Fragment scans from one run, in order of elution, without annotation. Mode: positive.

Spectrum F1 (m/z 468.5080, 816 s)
<mass_to_charge>275.0917 276.0930 296.2946 297.2978 308.3299 327.2898 328.2922 329.2970 373.1718</mass_to_charge>
<RelativeIntensity>11 6 17 7 10 100 32 4 4</RelativeIntensity>

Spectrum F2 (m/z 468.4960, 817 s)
<mass_to_charge>192.9572 211.0696 216.0646 271.2632 275.0934 296.2950 297.3012 308.3302 317.1336 327.2893 328.2930 345.1753 407.2539 455.1842</mass_to_charge>
<RelativeIntensity>6 5 4 8 10 28 6 5 4 100 25 5 6 11</RelativeIntensity>

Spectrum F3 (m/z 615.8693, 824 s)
<mass_to_charge>222.0964 250.1263 251.1283 268.1373 276.1404 278.1189 279.1248 354.1891 372.1968 398.2152 408.1980 426.2096 427.2123 444.2197 445.2240 462.2294 544.3220 562.3340 596.3375 597.3369 598.3524 614.3485</mass_to_charge>
<RelativeIntensity>9 100 20 9 7 21 8 8 10 12 14 37 15 27 10 23 9 13 12 8 15 11</RelativeIntensity>

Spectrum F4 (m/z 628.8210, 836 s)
<mass_to_charge>250.1262 251.1307 252.1199 266.1202 268.1368 278.1217 372.1982 386.2140 402.2103 410.2146 412.2294 438.2121 456.2194 457.2223 474.2295 475.2342 574.3301 592.3464 593.3449 610.3549 611.3580 612.3564</mass_to_charge>
<RelativeIntensity>100 19 5 6 21 18 5 8 6 6 5 6 27 8 41 23 6 15 8 85 37 14</RelativeIntensity>

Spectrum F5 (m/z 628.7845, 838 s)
<mass_to_charge>250.1264 251.1279 252.1201 266.1218 268.1371 278.1216 279.1262 368.2057 372.1986 386.2146 410.2166 428.2248 456.2183 457.2202 474.2296 475.2332 476.2333 592.3452 593.3474 610.3546 611.3575 612.3603</mass_to_charge>
<RelativeIntensity>100 16 5 6 31 23 5 8 6 6 8 14 23 9 41 22 6 10 6 76 34 15</RelativeIntensity>

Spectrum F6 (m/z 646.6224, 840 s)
<mass_to_charge>250.1270 251.1292 264.1415 265.1411 268.1372 278.1201 282.1514 292.1377 386.2148 428.2213 456.2198 457.2225 474.2308 475.2336 574.3380 592.3442 593.3459 610.3552 611.3571 612.3538 628.3663 629.3682</mass_to_charge>
<RelativeIntensity>87 17 38 9 18 14 9 11 11 11 34 10 74 16 10 28 9 100 34 11 56 28</RelativeIntensity>

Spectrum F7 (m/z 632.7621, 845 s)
<mass_to_charge>189.1275 250.1266 251.1296 266.1214 268.1365 278.1212 296.1317 354.1878 372.1989 400.1938 402.2087 430.2032 442.2043 460.2140 560.3180 561.3199 578.3297 579.3323 596.3408 597.3429 598.3424 614.3496</mass_to_charge>
<RelativeIntensity>10 100 19 21 13 30 10 19 23 12 10 15 16 21 17 8 55 22 74 33 8 9</RelativeIntensity>

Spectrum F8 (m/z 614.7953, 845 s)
<mass_to_charge>250.1268 251.1303 266.1207 268.1385 278.1211 354.1896 355.1884 372.1985 400.1924 414.2078 430.2023 442.2019 460.2143 542.3083 560.3160 561.3195 578.3287 579.3320 580.3273 596.3409 597.3427 598.3391</mass_to_charge>
<RelativeIntensity>61 13 13 13 19 10 6 23 13 7 8 9 16 10 15 10 49 21 7 100 37 11</RelativeIntensity>

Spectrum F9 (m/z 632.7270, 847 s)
<mass_to_charge>189.1281 250.1268 251.1294 266.1213 268.1368 278.1215 296.1318 354.1884 372.1988 384.1984 400.1938 402.2094 430.2037 442.2040 460.2145 560.3182 578.3298 579.3323 596.3407 597.3431 598.3433 614.3496</mass_to_charge>
<RelativeIntensity>8 100 16 18 10 30 9 19 21 9 10 9 13 12 16 15 45 19 73 34 8 9</RelativeIntensity>

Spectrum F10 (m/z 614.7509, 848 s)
<mass_to_charge>250.1261 251.1300 266.1209 268.1371 278.1207 293.1918 296.1305 354.1885 372.1997 424.1928 430.2030 442.2045 460.2136 542.3076 560.3181 561.3217 578.3285 579.3314 580.3312 596.3397 597.3423 598.3421</mass_to_charge>
<RelativeIntensity>100 15 12 16 28 8 9 18 29 9 14 12 26 14 25 13 71 26 8 98 41 13</RelativeIntensity>

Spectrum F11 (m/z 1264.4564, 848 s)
<mass_to_charge>250.1259 560.3190 561.3188 578.3296 579.3325 596.3403 597.3426 598.3427 599.3420 614.3503 615.3524 616.3522 632.3616</mass_to_charge>
<RelativeIntensity>3 4 3 12 4 100 39 13 4 69 24 8 3</RelativeIntensity>

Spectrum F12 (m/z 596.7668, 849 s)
<mass_to_charge>189.1281 250.1260 251.1294 266.1210 268.1388 278.1213 373.2005 444.2201 460.2116 479.2745 560.3176 578.3350</mass_to_charge>
<RelativeIntensity>41 100 61 32 40 28 31 32 36 36 29 48</RelativeIntensity>

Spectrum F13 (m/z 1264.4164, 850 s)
<mass_to_charge>250.1252 460.2126 560.3173 578.3298 579.3314 596.3400 597.3412 598.3417 599.3384 614.3499 615.3519 616.3503 617.3556 632.3582</mass_to_charge>
<RelativeIntensity>3 2 4 10 6 100 32 10 3 49 23 7 2 3</RelativeIntensity>

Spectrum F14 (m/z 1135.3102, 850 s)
<mass_to_charge>250.1267 278.1222 372.1990 400.1917 560.3184 578.3299 579.3315 596.3402 597.3419 598.3439 599.3389 614.3508 615.3529 616.3513 632.3613</mass_to_charge>
<RelativeIntensity>4 2 3 2 4 12 6 100 39 13 6 54 20 7 3</RelativeIntensity>

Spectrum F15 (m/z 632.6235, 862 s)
<mass_to_charge>250.1260 251.1288 266.1216 267.1257 278.1209 354.1888 355.1891 372.1977 400.1947 442.2026 460.2145 495.4731 542.3056 560.3162 561.3267 578.3295 579.3312 580.3291 596.3397 597.3425 598.3426 614.3495</mass_to_charge>
<RelativeIntensity>100 13 16 10 42 16 11 21 12 18 16 13 9 16 10 57 24 10 62 29 10 19</RelativeIntensity>

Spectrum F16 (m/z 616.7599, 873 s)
<mass_to_charge>250.1266 251.1288 266.1209 268.1363 269.1400 278.1212 296.1317 358.1830 372.1978 398.2140 408.1983 426.2086 427.2126 444.2199 445.2224 446.2220 562.3331 580.3441 581.3469 598.3558 599.3589 600.3563</mass_to_charge>
<RelativeIntensity>88 19 10 26 6 16 9 5 10 6 6 33 12 100 29 7 12 25 10 62 26 8</RelativeIntensity>

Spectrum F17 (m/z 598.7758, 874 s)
<mass_to_charge>165.1278 250.1262 251.1297 252.1232 266.1221 267.1273 268.1367 269.1410 278.1227 296.1291 358.1832 372.1989 398.2152 426.2085 427.2113 444.2201 445.2228 446.2142 562.3340 580.3420 581.3478 582.3434</mass_to_charge>
<RelativeIntensity>8 86 19 6 9 9 21 5 11 9 6 9 6 37 13 100 23 9 12 38 15 9</RelativeIntensity>

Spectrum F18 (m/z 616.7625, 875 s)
<mass_to_charge>250.1264 251.1295 266.1209 267.1275 268.1368 278.1211 296.1314 358.1820 372.1985 408.1987 426.2093 427.2123 444.2201 445.2231 446.2198 544.3235 562.3337 580.3447 581.3481 598.3562 599.3591 600.3590</mass_to_charge>
<RelativeIntensity>74 14 9 5 25 14 7 5 8 5 35 12 100 24 7 5 8 22 10 63 25 6</RelativeIntensity>

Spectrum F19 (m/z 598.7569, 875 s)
<mass_to_charge>177.0908 250.1263 251.1293 266.1214 268.1367 278.1205 296.1304 354.1892 372.1975 398.2140 408.1973 426.2083 427.2130 444.2200 445.2231 446.2207 447.2255 544.3228 562.3322 580.3450 581.3473 582.3478</mass_to_charge>
<RelativeIntensity>5 80 15 12 26 17 8 6 15 5 6 35 12 100 26 8 5 6 15 38 18 10</RelativeIntensity>

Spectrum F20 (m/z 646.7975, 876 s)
<mass_to_charge>189.1270 250.1265 251.1288 266.1211 268.1357 278.1220 368.2050 384.1978 386.2141 398.2136 414.2083 416.2256 444.2202 456.2189 474.2292 574.3341 592.3444 593.3464 594.3478 610.3550 611.3574 612.3585</mass_to_charge>
<RelativeIntensity>12 94 21 23 12 22 16 18 29 15 15 14 14 13 25 18 76 42 14 100 34 16</RelativeIntensity>

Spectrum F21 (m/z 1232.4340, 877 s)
<mass_to_charge>444.2198 445.2223 462.2293 562.3352 580.3448 581.3474 598.3564 599.3589 600.3583 601.3578 616.3657 617.3694</mass_to_charge>
<RelativeIntensity>16 4 2 3 15 5 100 35 10 3 4 2</RelativeIntensity>

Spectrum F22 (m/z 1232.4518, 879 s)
<mass_to_charge>444.2199 445.2216 462.2314 562.3320 580.3443 581.3474 598.3550 599.3584 600.3563 616.3641 617.3707 646.3738</mass_to_charge>
<RelativeIntensity>18 6 2 2 13 5 100 41 11 4 3 2</RelativeIntensity>

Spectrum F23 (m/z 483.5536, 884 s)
<mass_to_charge>185.1321 239.2377 250.1198 275.1238 313.2752 314.2778 325.2122 327.1956 370.2025 387.2131 388.2179 421.3083</mass_to_charge>
<RelativeIntensity>3 4 4 5 31 5 9 3 3 100 22 6</RelativeIntensity>

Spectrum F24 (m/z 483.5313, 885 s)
<mass_to_charge>289.1381 300.2889 301.2925 313.2742 314.2769 325.2133 387.2130 388.2174 389.2192 399.7925 421.3037 443.3149 444.3192 461.3282 462.3263</mass_to_charge>
<RelativeIntensity>5 42 11 42 12 5 100 27 7 6 4 27 4 16 10</RelativeIntensity>

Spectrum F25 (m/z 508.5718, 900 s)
<mass_to_charge>155.0129 173.0222 216.0634 336.3247 337.3300 339.2926 367.3207 368.3247 369.3224</mass_to_charge>
<RelativeIntensity>3 3 6 13 4 3 100 31 3</RelativeIntensity>

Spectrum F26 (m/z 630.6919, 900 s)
<mass_to_charge>171.1163 250.1264 251.1288 266.1200 268.1366 278.1211 292.1381 320.1301 386.2139 412.2297 422.2131 440.2240 441.2250 458.2355 459.2383 460.2375 576.3469 594.3590 595.3630 612.3705 613.3730 614.3722</mass_to_charge>
<RelativeIntensity>8 60 13 9 26 17 8 11 8 18 8 39 10 100 28 7 15 30 13 88 39 18</RelativeIntensity>

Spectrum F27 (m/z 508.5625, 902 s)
<mass_to_charge>216.0638 336.3252 337.3276 367.3199 368.3232 370.3268</mass_to_charge>
<RelativeIntensity>4 16 3 100 22 2</RelativeIntensity>

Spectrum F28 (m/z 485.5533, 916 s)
<mass_to_charge>256.2612 341.8950 357.2107 381.2816 398.2422 423.3223 424.3261 425.2949 427.3206 445.2536 445.3315 463.3420 464.3404 465.3460 467.3105 468.3174 482.2984</mass_to_charge>
<RelativeIntensity>16 12 10 11 9 47 19 16 18 12 24 100 35 20 20 11 12</RelativeIntensity>

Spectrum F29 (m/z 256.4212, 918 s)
<mass_to_charge>256.2636</mass_to_charge>
<RelativeIntensity>100</RelativeIntensity>

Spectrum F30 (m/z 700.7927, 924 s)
<mass_to_charge>256.2621 278.2470 285.2574 302.2834 303.2631 305.2996 306.2783 332.2928 334.3095 348.2872 393.2393 395.2572 540.5117 541.5140 556.4994 557.5192 558.5236 559.5071 560.5103 561.5151 563.5114 681.5356</mass_to_charge>
<RelativeIntensity>4 5 4 8 4 3 12 5 7 4 10 4 15 11 4 5 34 100 48 14 3 4</RelativeIntensity>

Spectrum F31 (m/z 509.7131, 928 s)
<mass_to_charge>163.1503 167.1436 177.1643 181.1593 195.1739 195.2124 199.1697 219.2114 220.2156 237.2220 238.2247 255.2319 256.2337 339.2889 347.3332 381.1683 433.2699 434.2732 455.4247 473.4350 474.4361 477.2595</mass_to_charge>
<RelativeIntensity>4 6 3 4 3 2 3 47 10 100 17 23 8 3 2 4 7 4 3 13 6 4</RelativeIntensity>

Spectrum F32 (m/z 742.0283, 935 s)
<mass_to_charge>159.1181 173.1338 177.0929 187.1125 187.1497 199.1477 201.1635 205.1228 211.1484 215.1807 217.1226 218.1261 219.1371 229.1583 245.1535 247.1695 257.1541 258.1574 275.1648 285.1849 353.2467 354.2510</mass_to_charge>
<RelativeIntensity>18 13 17 17 14 14 22 39 14 14 100 18 15 30 18 40 70 15 42 21 78 15</RelativeIntensity>

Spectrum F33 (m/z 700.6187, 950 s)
<mass_to_charge>239.2374 254.2512 279.2700 280.2661 285.2605 302.2832 304.2992 305.3020 306.2778 327.2881 328.2926 333.2986 334.3102 395.2567 540.5121 541.5182 556.5098 558.5245 559.5084 560.5105 561.5178 572.5025</mass_to_charge>
<RelativeIntensity>4 3 3 4 4 6 8 3 7 6 4 3 6 3 20 8 5 33 100 37 15 4</RelativeIntensity>

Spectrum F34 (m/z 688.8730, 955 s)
<mass_to_charge>211.2449 280.2647 306.2819 313.2734 321.2780 350.2590 353.2657 354.2687 355.2741 357.2058 361.1601 383.2594 426.2958 461.2458 479.2488 546.5292 547.5071 548.5116 549.5141 550.5161</mass_to_charge>
<RelativeIntensity>2 4 9 3 2 3 5 6 3 8 4 4 3 2 4 3 100 36 14 5</RelativeIntensity>

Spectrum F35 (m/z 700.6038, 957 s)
<mass_to_charge>278.2485 279.2709 285.2589 302.2862 304.2992 306.2785 319.2704 321.2763 332.2944 334.3055 395.2578 540.5142 541.5162 542.5284 558.5244 559.5085 560.5109 561.5179 562.5220 573.4943</mass_to_charge>
<RelativeIntensity>3 4 7 7 10 4 4 5 7 4 5 16 9 5 39 100 40 12 4 4</RelativeIntensity>

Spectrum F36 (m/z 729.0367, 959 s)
<mass_to_charge>207.2110 285.2579 286.2606 292.2618 302.2839 303.2846 362.3036 364.3198 365.3239 395.2572 550.4955 568.5081 569.5078 570.5240 571.5258 572.5330 584.5406 586.5180 587.5217 588.5339 589.5383 590.5415</mass_to_charge>
<RelativeIntensity>11 27 11 5 17 6 17 24 9 5 11 27 11 43 12 6 7 62 30 100 44 10</RelativeIntensity>

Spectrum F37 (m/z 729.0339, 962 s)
<mass_to_charge>207.2111 285.2579 302.2841 303.2846 363.3051 364.3214 365.3206 550.4976 551.4971 552.5129 568.5059 569.5135 570.5224 571.5257 572.5270 585.5372 586.5182 587.5209 588.5334 589.5365 590.5454 711.5416</mass_to_charge>
<RelativeIntensity>8 24 19 6 6 16 8 10 4 6 20 12 38 18 6 4 46 30 100 30 9 4</RelativeIntensity>

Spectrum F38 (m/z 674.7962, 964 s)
<mass_to_charge>219.1417 237.2272 279.2687 280.2640 438.2974 533.4915 534.4955 535.5010 536.4987</mass_to_charge>
<RelativeIntensity>5 5 7 20 5 100 51 8 4</RelativeIntensity>

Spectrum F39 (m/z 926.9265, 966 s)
<mass_to_charge>214.0721 341.1718 419.2560 452.2848 470.2903 471.2932 472.2353 568.3267 569.3323 592.3206 596.3366 610.3353 611.3367 628.3470 629.3474 654.3615 830.4828 831.4901 891.5624 908.5656 909.5673 910.5665</mass_to_charge>
<RelativeIntensity>13 11 22 11 11 13 16 18 12 16 11 38 16 100 35 13 28 11 17 57 37 22</RelativeIntensity>

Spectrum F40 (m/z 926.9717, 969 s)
<mass_to_charge>185.1002 185.1342 189.1640 295.1684 308.1097 359.1868 470.2838 568.3245 569.3279 586.3453 610.3371 628.3448 629.3466 812.4756 830.4863 831.4879 890.5720 903.0876 908.5651 909.5663 912.5945 913.6005</mass_to_charge>
<RelativeIntensity>24 26 27 29 25 26 32 34 27 29 57 100 55 30 42 26 41 25 94 67 48 40</RelativeIntensity>

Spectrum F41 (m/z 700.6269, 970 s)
<mass_to_charge>207.2115 208.2094 278.2512 279.2683 302.2827 304.3010 305.2982 306.2777 321.2819 332.2958 540.5134 541.5151 547.5083 548.5111 554.4999 558.5226 559.5072 560.5107 561.5172 572.5060 573.5048 681.5302</mass_to_charge>
<RelativeIntensity>4 4 4 6 9 6 3 7 4 6 17 18 13 4 4 38 100 40 10 5 4 4</RelativeIntensity>

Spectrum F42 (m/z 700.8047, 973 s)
<mass_to_charge>207.2121 261.2589 279.2689 285.2605 302.2822 304.2999 306.2790 332.2930 333.2971 334.3067 540.5150 541.5144 547.5089 556.4962 557.5058 558.5222 559.4404 559.5062 560.5101 561.5162 573.5100</mass_to_charge>
<RelativeIntensity>4 5 5 4 13 9 13 4 4 4 20 11 17 4 4 33 4 100 43 14 5</RelativeIntensity>

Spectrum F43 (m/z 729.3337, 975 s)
<mass_to_charge>207.2115 285.2574 286.2614 302.2843 303.2902 362.3051 364.3211 365.3242 551.5057 552.5099 568.5083 569.5114 570.5220 571.5255 572.5317 586.5188 587.5229 588.4943 588.5340 589.5375 590.5452 711.5475</mass_to_charge>
<RelativeIntensity>5 23 6 15 4 8 18 4 4 4 14 7 38 15 6 24 9 3 100 45 8 3</RelativeIntensity>

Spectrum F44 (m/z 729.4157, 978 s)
<mass_to_charge>207.2120 285.2581 302.2845 303.2867 344.2917 362.3035 364.3199 365.3219 550.4987 551.5002 552.5085 553.5181 568.5068 569.5107 570.5225 571.5253 586.5188 587.5206 588.5335 589.5366 590.5407 668.4923</mass_to_charge>
<RelativeIntensity>10 21 12 5 3 5 19 4 5 3 4 3 16 4 41 17 21 11 100 32 9 3</RelativeIntensity>

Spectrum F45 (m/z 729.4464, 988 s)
<mass_to_charge>207.2110 208.2162 285.2583 286.2634 302.2833 303.2878 304.2994 362.3076 364.3197 547.5071 550.4978 568.5069 569.5095 570.5220 571.5253 572.5297 586.5187 587.5212 588.5333 589.5376 590.5406 711.5357</mass_to_charge>
<RelativeIntensity>8 3 18 6 18 4 3 4 15 4 5 8 3 39 19 4 21 8 100 35 7 4</RelativeIntensity>

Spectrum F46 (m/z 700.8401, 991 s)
<mass_to_charge>279.2684 285.2564 304.3011 305.3040 306.2808 321.2786 334.3101 395.2534 438.2938 540.5121 541.5146 542.5201 558.5220 559.5084 560.5099 561.5168 562.5251 570.5252 572.5002 574.5186 588.5322 589.5372</mass_to_charge>
<RelativeIntensity>5 6 6 5 10 5 4 5 4 14 7 3 16 100 43 17 3 6 4 5 5 7</RelativeIntensity>

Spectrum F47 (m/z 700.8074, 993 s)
<mass_to_charge>261.2562 304.2993 306.2782 342.9462 395.2545 397.2587 540.5130 541.5156 554.4883 558.5215 559.5083 560.5106 561.5144 572.5059</mass_to_charge>
<RelativeIntensity>3 11 10 4 7 5 17 4 3 25 100 39 8 4</RelativeIntensity>

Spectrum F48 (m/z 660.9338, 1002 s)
<mass_to_charge>155.0117 173.0217 180.0418 235.2401 239.2355 253.2515 257.2483 261.2589 263.2720 279.2685 280.2673 281.2831 297.2771 395.2545 396.2602 519.5115 521.4912 522.4938 562.5523 617.4884 618.4916 619.4927</mass_to_charge>
<RelativeIntensity>6 10 12 7 7 4 7 8 12 44 8 12 11 41 10 7 46 13 4 100 42 10</RelativeIntensity>

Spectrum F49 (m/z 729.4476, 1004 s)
<mass_to_charge>207.2103 285.2578 286.2616 302.2835 362.3060 364.3207 552.5144 568.5086 569.5125 570.5231 571.5254 572.5319 586.5167 587.5204 588.5328 589.5363 590.5385 660.5325 661.5364 688.5294 689.5261 711.5414</mass_to_charge>
<RelativeIntensity>4 21 7 8 7 12 5 11 7 44 22 5 22 19 100 33 7 12 6 4 4 6</RelativeIntensity>

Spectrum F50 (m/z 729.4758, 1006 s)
<mass_to_charge>207.2113 257.2483 285.2574 286.2643 302.2847 362.3061 364.3207 550.4979 552.5114 568.5067 569.5096 570.5223 571.5251 572.5311 586.5182 587.5198 588.5331 589.5375 590.5410 591.5502 636.5367 660.5303</mass_to_charge>
<RelativeIntensity>9 5 20 7 12 8 16 6 5 8 6 41 19 6 27 15 100 45 9 5 6 10</RelativeIntensity>

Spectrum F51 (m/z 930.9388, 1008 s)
<mass_to_charge>185.1329 225.1306 228.0860 254.1010 372.2142 550.3198 552.3317 568.3268 570.3406 572.3574 573.3517 586.3307 588.3503 610.3314 748.7226 816.5080 824.5844 894.5878 895.5884 912.5979 913.6018 914.6044</mass_to_charge>
<RelativeIntensity>7 7 9 14 7 8 11 17 15 20 7 9 7 7 7 8 7 16 8 100 80 25</RelativeIntensity>

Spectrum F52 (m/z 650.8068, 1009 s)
<mass_to_charge>207.2135 212.2477 267.2682 268.2632 269.2677 310.1669 313.1653 314.1682 315.1650 354.1948 356.1849 383.2536 393.2320 395.2213 509.4917 510.4950 511.4990 581.2608 634.5120</mass_to_charge>
<RelativeIntensity>4 3 3 14 3 3 12 4 4 4 3 7 3 2 100 33 11 3 3</RelativeIntensity>

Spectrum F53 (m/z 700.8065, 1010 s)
<mass_to_charge>207.2100 279.2685 280.2721 285.2571 304.2985 306.2769 321.2802 334.3096 395.2530 540.5116 541.5184 542.5223 558.5234 558.7692 559.5067 560.5128 561.5231 562.5198 574.5082 681.5309</mass_to_charge>
<RelativeIntensity>4 6 5 5 10 6 4 4 4 13 7 6 26 5 100 44 12 4 5 4</RelativeIntensity>

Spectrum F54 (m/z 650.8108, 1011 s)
<mass_to_charge>212.2465 225.2215 243.2313 268.2644 269.2668 283.2595 311.1676 313.1664 365.2850 383.2534 495.4763 507.4832 509.4391 509.4915 510.4947 511.4965 512.4979 636.5204</mass_to_charge>
<RelativeIntensity>4 2 2 8 3 4 3 2 3 6 2 2 2 100 39 9 2 2</RelativeIntensity>

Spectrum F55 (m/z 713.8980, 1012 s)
<mass_to_charge>207.2109 285.2574 286.2598 302.2845 303.2858 304.3005 346.3091 348.3243 349.3318 350.3034 554.5287 555.5306 556.5063 556.5324 572.5380 573.5419 574.5193 574.5455 575.5239 586.5188 652.5051 695.5431</mass_to_charge>
<RelativeIntensity>6 26 5 20 5 12 8 20 6 6 41 23 9 7 100 41 23 22 8 10 6 10</RelativeIntensity>

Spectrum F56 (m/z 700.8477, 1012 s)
<mass_to_charge>279.2657 287.2732 305.3016 306.2774 307.2786 332.2968 348.3226 395.2559 540.5121 541.5143 542.5178 558.5217 559.5078 560.5097 561.5208 562.5189 563.5131 572.5374 573.5436 574.5181</mass_to_charge>
<RelativeIntensity>4 3 3 7 6 5 3 5 8 4 6 17 100 32 13 5 3 4 6 5</RelativeIntensity>

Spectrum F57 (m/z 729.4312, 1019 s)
<mass_to_charge>207.2103 285.2574 292.2621 302.2841 303.2863 304.3001 362.3046 363.3152 364.3214 365.3238 550.4958 552.5110 568.5079 569.5128 570.5219 571.5251 572.5296 586.5183 587.5197 588.5328 589.5377 590.5397</mass_to_charge>
<RelativeIntensity>6 27 5 17 7 4 6 5 21 4 6 4 13 9 44 22 9 35 18 100 45 10</RelativeIntensity>

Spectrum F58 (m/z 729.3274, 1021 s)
<mass_to_charge>207.2114 285.2580 286.2637 302.2832 304.2997 362.3019 364.3194 550.4957 568.5062 569.5126 570.5231 571.5266 586.5175 587.5193 588.5331 589.5364 590.5416 650.5121 651.5125 660.5315 661.5317 713.5547</mass_to_charge>
<RelativeIntensity>7 17 8 13 4 7 17 5 23 8 48 13 33 16 100 44 10 4 4 9 5 7</RelativeIntensity>

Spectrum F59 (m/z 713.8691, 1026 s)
<mass_to_charge>207.2105 285.2582 286.2612 302.2840 303.2868 304.3016 348.3253 349.3275 350.3036 509.4913 554.5281 555.5295 556.5062 556.5356 557.5088 572.5381 573.5418 574.5206 574.5443 575.5195 576.5326 695.5425</mass_to_charge>
<RelativeIntensity>6 15 6 17 6 6 18 9 5 8 54 22 7 6 5 100 41 12 14 8 5 10</RelativeIntensity>

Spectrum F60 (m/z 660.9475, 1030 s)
<mass_to_charge>167.1801 219.2108 221.2231 227.2043 254.2602 261.2558 263.2735 279.2677 280.2672 281.2847 297.2784 395.2558 396.2581 520.5122 521.4917 522.4948 617.4879 618.4932 619.4963 636.5350 650.5059 651.5156</mass_to_charge>
<RelativeIntensity>9 6 8 7 7 15 19 42 20 11 10 31 11 7 72 21 100 43 9 6 17 7</RelativeIntensity>

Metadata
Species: Sorangium cellulosum
MS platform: maXis 4G
Sample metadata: strain: So ceGT47; medium: P medium; extract: culture extract; method: auto-MS2
Project: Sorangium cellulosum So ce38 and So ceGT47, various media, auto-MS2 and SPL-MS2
